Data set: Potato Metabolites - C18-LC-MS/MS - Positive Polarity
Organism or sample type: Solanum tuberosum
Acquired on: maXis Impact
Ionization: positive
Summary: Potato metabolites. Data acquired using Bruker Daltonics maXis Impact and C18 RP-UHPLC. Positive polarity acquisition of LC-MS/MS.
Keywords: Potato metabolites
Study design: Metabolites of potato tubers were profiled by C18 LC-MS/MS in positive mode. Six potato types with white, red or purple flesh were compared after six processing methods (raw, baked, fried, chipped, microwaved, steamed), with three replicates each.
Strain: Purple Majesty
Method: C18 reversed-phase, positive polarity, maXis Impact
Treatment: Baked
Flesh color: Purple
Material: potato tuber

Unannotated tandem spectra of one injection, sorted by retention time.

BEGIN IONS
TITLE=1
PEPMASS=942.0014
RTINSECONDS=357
120.082 15
129.102 35
173.129 21
201.123 17
217.133 9
218.149 36
242.187 10
245.126 15
344.194 14
478.302 9
821.488 19
938.509 27
939.512 31
941.999 100
END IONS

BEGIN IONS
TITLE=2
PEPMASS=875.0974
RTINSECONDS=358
136.077 41
148.061 50
186.086 69
241.081 67
259.091 100
277.097 38
315.130 52
696.331 57
761.847 68
762.355 48
818.396 57
818.888 46
867.932 49
868.423 51
END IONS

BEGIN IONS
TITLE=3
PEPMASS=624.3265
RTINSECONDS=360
129.103 6
173.128 9
217.134 4
218.149 3
245.127 7
344.196 5
393.972 4
413.977 3
475.994 4
477.988 7
540.006 15
558.018 6
622.029 100
END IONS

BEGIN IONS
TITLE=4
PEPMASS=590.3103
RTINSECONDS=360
86.096 25
120.079 63
129.102 73
215.100 24
217.134 70
218.147 62
219.150 25
226.117 22
245.128 100
246.130 23
247.143 49
344.196 59
411.243 25
411.755 23
END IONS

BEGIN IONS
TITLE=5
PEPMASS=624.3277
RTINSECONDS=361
129.102 4
173.128 6
245.129 5
393.972 3
455.986 4
475.993 4
477.988 6
540.005 12
558.014 6
622.028 100
END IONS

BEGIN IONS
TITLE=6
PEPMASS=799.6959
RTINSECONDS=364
129.103 23
136.075 45
183.151 31
185.164 98
186.169 21
189.127 18
199.106 48
211.146 30
213.160 100
227.103 64
325.182 16
326.170 33
326.243 18
718.138 22
END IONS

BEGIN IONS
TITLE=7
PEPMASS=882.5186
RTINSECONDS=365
86.100 5
129.104 4
197.127 3
201.125 3
218.118 3
227.108 3
269.158 3
278.114 3
299.173 3
317.070 4
344.203 3
837.431 3
880.497 4
882.518 100
END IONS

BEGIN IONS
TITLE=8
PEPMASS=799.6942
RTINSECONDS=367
86.097 28
120.082 30
157.097 22
173.127 30
183.148 31
185.165 90
199.104 49
211.146 28
213.160 100
217.134 32
227.103 64
317.064 25
746.905 42
797.389 25
END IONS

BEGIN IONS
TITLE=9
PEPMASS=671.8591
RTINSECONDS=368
120.080 63
129.102 100
136.075 80
201.122 23
217.132 60
218.149 63
219.148 36
233.165 21
245.128 76
247.143 27
344.194 54
411.249 25
411.750 22
491.263 39
END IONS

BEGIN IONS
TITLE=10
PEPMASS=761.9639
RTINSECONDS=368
86.097 35
129.102 28
155.081 56
173.128 67
201.123 24
234.108 30
240.170 44
245.126 25
245.185 86
268.164 100
381.250 29
512.344 83
513.341 30
639.870 26
END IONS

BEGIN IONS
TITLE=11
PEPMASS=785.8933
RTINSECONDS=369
120.080 21
166.085 22
173.129 74
201.123 32
217.133 73
219.149 14
230.076 12
245.128 100
246.131 17
265.155 53
344.196 46
509.277 53
510.276 23
580.786 12
END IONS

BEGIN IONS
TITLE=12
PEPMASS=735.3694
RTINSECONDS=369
120.080 39
136.076 20
166.086 25
182.081 17
217.134 70
219.148 17
245.127 100
246.131 16
265.153 35
344.195 41
390.268 21
509.274 40
529.758 19
701.309 18
END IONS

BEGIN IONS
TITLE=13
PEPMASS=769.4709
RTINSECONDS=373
86.099 58
120.083 34
129.103 42
169.097 100
173.128 49
201.127 34
245.185 89
282.180 47
316.164 29
399.771 28
412.292 28
526.360 38
590.339 40
590.836 33
END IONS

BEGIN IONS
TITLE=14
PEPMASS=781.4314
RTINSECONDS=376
101.071 43
129.102 100
195.113 28
212.139 26
216.134 67
217.132 26
347.227 39
356.231 83
540.299 25
565.333 25
595.303 31
596.337 39
621.365 43
652.365 44
END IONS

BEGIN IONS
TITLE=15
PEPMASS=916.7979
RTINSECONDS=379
487.323 31
574.756 30
575.259 30
631.777 45
632.276 34
673.386 100
674.390 40
761.818 45
762.321 34
772.456 61
818.361 30
861.393 30
900.514 59
901.518 30
END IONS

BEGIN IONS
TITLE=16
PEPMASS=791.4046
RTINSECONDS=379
120.082 68
121.082 24
129.101 28
136.076 37
166.086 100
183.149 25
217.130 56
218.137 33
245.128 89
263.103 23
265.154 48
344.195 24
345.199 35
510.273 24
END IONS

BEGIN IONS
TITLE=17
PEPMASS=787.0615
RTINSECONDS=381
84.079 25
120.079 47
129.103 38
136.076 27
166.085 88
173.126 30
217.130 85
245.127 100
246.133 33
265.153 53
279.229 26
344.199 35
509.277 49
510.277 29
END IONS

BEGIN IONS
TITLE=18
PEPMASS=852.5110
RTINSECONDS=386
84.085 4
86.096 4
116.069 10
120.081 5
129.101 6
136.076 9
138.052 4
171.116 6
199.175 4
201.078 4
342.174 5
421.155 4
802.958 4
852.509 100
END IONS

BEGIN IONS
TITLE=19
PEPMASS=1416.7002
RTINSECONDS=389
244.096 23
358.131 41
425.241 19
617.326 19
683.295 28
764.370 20
765.342 18
782.366 47
783.371 21
895.451 34
896.451 19
1042.512 31
1170.585 22
1416.697 100
END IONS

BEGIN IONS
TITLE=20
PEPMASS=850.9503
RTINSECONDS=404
120.080 100
121.084 35
183.147 32
183.156 35
229.117 71
247.127 40
276.132 50
357.176 60
358.167 47
375.186 46
389.222 36
405.177 32
641.317 50
642.327 34
END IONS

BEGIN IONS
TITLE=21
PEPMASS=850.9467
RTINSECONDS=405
118.093 41
120.080 84
136.072 65
183.113 66
185.135 41
229.118 100
230.117 40
241.079 54
258.104 39
314.144 42
357.177 39
375.184 50
425.235 40
519.274 36
END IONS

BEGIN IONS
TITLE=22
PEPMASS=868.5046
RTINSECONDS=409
84.079 10
86.099 21
101.075 14
129.098 12
163.082 10
438.168 11
480.259 11
493.839 12
543.264 12
744.661 13
764.201 10
777.915 11
856.171 10
868.502 100
END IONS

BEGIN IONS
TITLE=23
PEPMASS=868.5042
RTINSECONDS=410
101.073 26
116.074 14
120.077 21
201.124 16
204.134 14
358.048 13
369.161 13
512.261 14
547.373 14
713.040 13
724.902 14
864.961 13
866.466 15
868.501 100
END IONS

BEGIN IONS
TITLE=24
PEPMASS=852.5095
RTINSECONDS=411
112.052 7
120.082 6
127.061 6
129.106 8
136.077 6
238.188 5
252.121 5
308.115 6
460.778 9
733.429 6
774.653 6
804.097 7
850.484 7
852.508 100
END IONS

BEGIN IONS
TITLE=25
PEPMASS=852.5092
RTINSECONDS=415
85.030 6
101.073 6
119.058 8
120.104 8
123.044 7
129.105 10
137.091 6
183.153 6
439.168 5
669.889 7
758.314 10
770.916 7
850.483 6
852.507 100
END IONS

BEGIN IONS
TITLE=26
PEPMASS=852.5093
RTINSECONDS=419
84.084 7
110.076 5
116.069 6
136.073 5
273.215 5
385.990 5
539.180 6
681.233 5
694.672 5
700.007 5
833.728 6
849.488 5
850.535 9
852.511 100
END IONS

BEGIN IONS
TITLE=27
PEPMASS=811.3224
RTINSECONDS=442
409.161 10
425.135 100
426.140 20
427.139 15
END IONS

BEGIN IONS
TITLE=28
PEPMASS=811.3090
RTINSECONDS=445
409.160 8
410.167 4
425.134 100
426.140 26
427.137 11
END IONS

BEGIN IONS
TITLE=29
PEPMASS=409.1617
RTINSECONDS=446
120.080 6
121.084 4
129.105 5
148.954 4
150.995 5
154.072 5
161.103 4
191.001 4
221.118 4
227.923 5
299.186 4
311.970 4
375.195 5
409.161 100
END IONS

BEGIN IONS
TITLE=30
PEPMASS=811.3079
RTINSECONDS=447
159.102 8
162.028 5
194.083 7
244.129 5
409.161 13
410.164 8
425.135 100
426.141 21
427.130 14
523.073 5
555.366 5
589.959 6
598.635 6
805.473 6
END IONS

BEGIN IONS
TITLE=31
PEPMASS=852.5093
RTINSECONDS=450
85.085 10
91.055 9
115.059 9
116.076 8
215.137 7
227.103 7
332.156 7
337.034 7
483.086 8
665.650 9
763.778 7
850.495 8
850.535 12
852.511 100
END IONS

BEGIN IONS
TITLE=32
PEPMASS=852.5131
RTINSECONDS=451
129.098 8
130.046 9
183.150 8
186.124 10
194.077 8
203.076 8
257.204 8
326.179 12
455.229 10
571.669 8
593.974 8
654.662 8
849.975 12
852.508 100
END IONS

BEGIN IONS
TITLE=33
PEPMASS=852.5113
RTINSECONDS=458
116.067 13
129.107 15
157.102 12
166.120 12
167.034 16
191.073 11
199.114 11
242.184 13
320.014 11
543.495 13
589.340 13
633.028 11
780.940 11
852.510 100
END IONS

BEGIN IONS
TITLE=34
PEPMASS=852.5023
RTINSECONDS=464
84.083 19
116.091 13
129.103 16
136.080 16
229.131 14
254.120 14
349.157 15
569.118 14
616.810 13
644.003 17
829.394 15
844.892 16
850.484 19
852.510 100
END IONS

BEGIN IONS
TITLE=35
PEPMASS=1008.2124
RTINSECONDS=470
131.089 5
175.035 4
185.049 4
317.160 4
331.131 9
366.095 4
387.229 3
409.173 11
539.997 4
622.029 100
622.164 4
623.028 13
644.011 4
644.354 3
END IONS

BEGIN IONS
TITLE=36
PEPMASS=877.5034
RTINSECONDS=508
120.084 6
178.046 6
238.074 5
384.182 5
459.809 6
483.238 7
488.999 5
495.010 5
533.327 6
623.022 6
742.724 6
749.154 4
859.903 4
877.507 100
END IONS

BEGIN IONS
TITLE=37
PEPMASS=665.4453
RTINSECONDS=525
84.046 10
151.007 8
246.127 8
263.215 8
266.918 8
283.203 8
313.224 8
336.089 9
365.016 10
479.104 10
482.247 12
529.596 8
623.127 10
665.443 100
END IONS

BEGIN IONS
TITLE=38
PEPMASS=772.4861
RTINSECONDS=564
146.973 14
164.926 15
242.113 12
262.258 14
269.164 11
317.069 11
329.144 11
420.274 16
444.454 11
455.954 13
603.021 14
606.919 11
770.761 16
772.491 100
END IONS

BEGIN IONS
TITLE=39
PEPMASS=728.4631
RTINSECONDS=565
106.027 10
130.062 6
176.059 6
248.896 6
282.866 6
323.080 6
406.037 7
477.995 7
524.748 6
555.324 8
622.017 7
623.043 10
709.476 7
728.462 100
END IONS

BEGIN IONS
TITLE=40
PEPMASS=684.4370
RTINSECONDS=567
115.052 10
115.078 8
138.094 9
147.077 8
159.130 8
280.863 10
315.177 9
393.988 8
478.012 8
540.005 14
622.028 65
623.028 16
624.035 8
684.436 100
END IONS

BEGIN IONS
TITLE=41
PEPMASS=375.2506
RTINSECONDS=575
151.141 7
157.000 5
171.929 5
176.099 5
191.064 5
219.006 9
237.124 6
248.100 6
272.945 5
296.181 7
325.784 6
332.247 6
373.234 6
375.249 100
END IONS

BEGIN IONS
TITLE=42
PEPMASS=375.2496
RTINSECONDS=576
95.089 7
127.035 5
150.131 5
153.076 4
176.015 4
237.069 4
249.112 6
250.108 5
279.974 5
315.212 5
335.094 4
335.244 4
344.082 5
375.249 100
END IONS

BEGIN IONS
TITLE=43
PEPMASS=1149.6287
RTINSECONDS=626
162.076 21
261.035 29
280.268 8
298.272 9
534.496 11
548.011 10
552.500 100
553.500 77
554.511 17
598.142 24
599.143 14
728.536 8
872.656 9
1149.631 45
END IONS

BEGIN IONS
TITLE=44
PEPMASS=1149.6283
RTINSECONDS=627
162.076 11
163.081 3
261.037 20
262.040 3
280.262 4
298.276 4
437.073 3
552.498 100
553.503 43
554.504 10
598.138 9
599.138 5
1149.631 18
END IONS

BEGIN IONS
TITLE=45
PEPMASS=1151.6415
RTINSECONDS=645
133.061 8
133.102 7
162.077 10
261.042 20
282.247 10
300.298 10
552.495 10
554.455 9
554.517 100
555.514 28
556.510 14
598.129 17
599.134 10
1151.642 13
END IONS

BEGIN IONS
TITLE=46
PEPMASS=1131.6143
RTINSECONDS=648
162.077 22
261.036 39
262.253 24
516.476 42
517.480 30
534.487 100
535.489 49
536.492 14
598.136 36
599.145 11
776.503 11
952.545 14
953.549 12
1131.617 40
END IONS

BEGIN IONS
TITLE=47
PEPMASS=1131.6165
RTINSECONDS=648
162.075 35
261.038 31
262.253 33
516.477 48
517.482 20
534.487 100
535.490 42
536.491 8
598.139 25
599.136 9
776.503 10
952.532 12
953.530 14
1131.617 26
END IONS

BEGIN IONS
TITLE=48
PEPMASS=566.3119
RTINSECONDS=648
98.025 8
98.985 10
105.072 13
126.055 9
144.063 15
162.075 29
261.038 41
262.253 100
263.253 27
296.260 9
487.462 10
498.474 16
516.477 37
517.481 19
END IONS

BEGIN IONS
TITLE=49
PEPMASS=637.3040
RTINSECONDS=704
119.958 5
147.118 12
213.085 8
239.054 7
299.269 5
337.030 7
375.110 5
430.993 6
441.738 5
449.145 22
450.156 20
581.234 29
582.237 13
637.305 100
END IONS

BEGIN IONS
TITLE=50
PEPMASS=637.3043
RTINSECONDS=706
159.077 10
161.123 10
189.170 8
203.051 13
239.048 9
273.205 8
287.139 10
341.142 8
369.184 11
432.220 9
449.147 24
449.212 8
581.244 19
637.305 100
END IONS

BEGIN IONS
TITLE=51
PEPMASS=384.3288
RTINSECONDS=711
133.050 14
137.103 8
176.876 9
193.076 7
206.034 10
211.001 7
222.872 7
254.923 7
254.965 8
256.071 7
302.805 8
380.459 13
382.334 9
384.327 100
END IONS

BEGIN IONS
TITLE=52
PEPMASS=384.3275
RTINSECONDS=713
91.017 11
121.077 7
132.042 7
145.104 7
147.055 7
166.082 8
167.088 6
204.871 6
214.004 7
247.930 8
298.966 7
351.301 7
382.443 6
384.326 100
END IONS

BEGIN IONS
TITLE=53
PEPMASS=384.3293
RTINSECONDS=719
115.054 7
118.943 12
129.048 7
146.052 9
177.177 7
183.966 7
186.863 7
203.056 7
203.121 7
215.020 6
281.059 6
344.333 6
347.943 7
384.330 100
END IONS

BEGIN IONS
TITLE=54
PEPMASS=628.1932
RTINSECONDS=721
207.032 23
223.062 100
225.046 26
266.999 32
268.003 22
281.049 49
285.008 46
286.005 20
299.060 52
355.070 100
356.072 37
357.066 26
359.029 36
371.093 26
END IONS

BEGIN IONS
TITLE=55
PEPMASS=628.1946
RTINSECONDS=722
207.029 13
223.064 43
225.042 19
267.000 16
281.050 22
285.009 44
297.085 12
299.062 37
301.058 15
341.018 16
355.069 100
356.071 30
357.069 16
359.027 36
END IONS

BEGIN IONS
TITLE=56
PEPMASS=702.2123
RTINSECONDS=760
149.043 20
223.063 38
224.062 14
225.044 20
281.052 30
285.010 19
299.061 48
341.017 27
355.068 100
356.072 37
357.067 25
359.027 34
371.099 20
430.087 16
END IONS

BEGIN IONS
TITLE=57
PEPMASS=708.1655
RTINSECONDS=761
147.070 14
232.966 16
287.004 16
301.066 16
340.995 14
355.059 21
356.070 40
357.070 19
358.064 21
360.025 19
361.020 25
362.024 40
365.107 15
708.171 100
END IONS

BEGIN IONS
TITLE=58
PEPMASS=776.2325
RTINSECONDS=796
149.042 21
223.062 27
266.999 16
281.053 26
285.006 20
299.061 49
300.061 17
341.017 22
355.070 100
356.072 32
357.070 16
359.024 22
371.100 26
429.087 20
END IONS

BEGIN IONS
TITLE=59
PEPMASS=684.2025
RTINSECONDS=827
149.044 29
221.085 42
225.043 35
239.092 63
240.096 33
285.009 34
341.019 76
355.070 100
356.068 51
359.027 96
360.030 30
429.088 60
430.093 65
431.086 30
END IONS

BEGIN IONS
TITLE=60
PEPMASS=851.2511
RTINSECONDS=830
226.066 16
281.048 25
285.009 32
299.063 28
341.016 40
343.014 18
355.071 100
356.066 42
359.028 15
360.037 16
371.102 24
429.086 24
430.085 22
445.127 24
END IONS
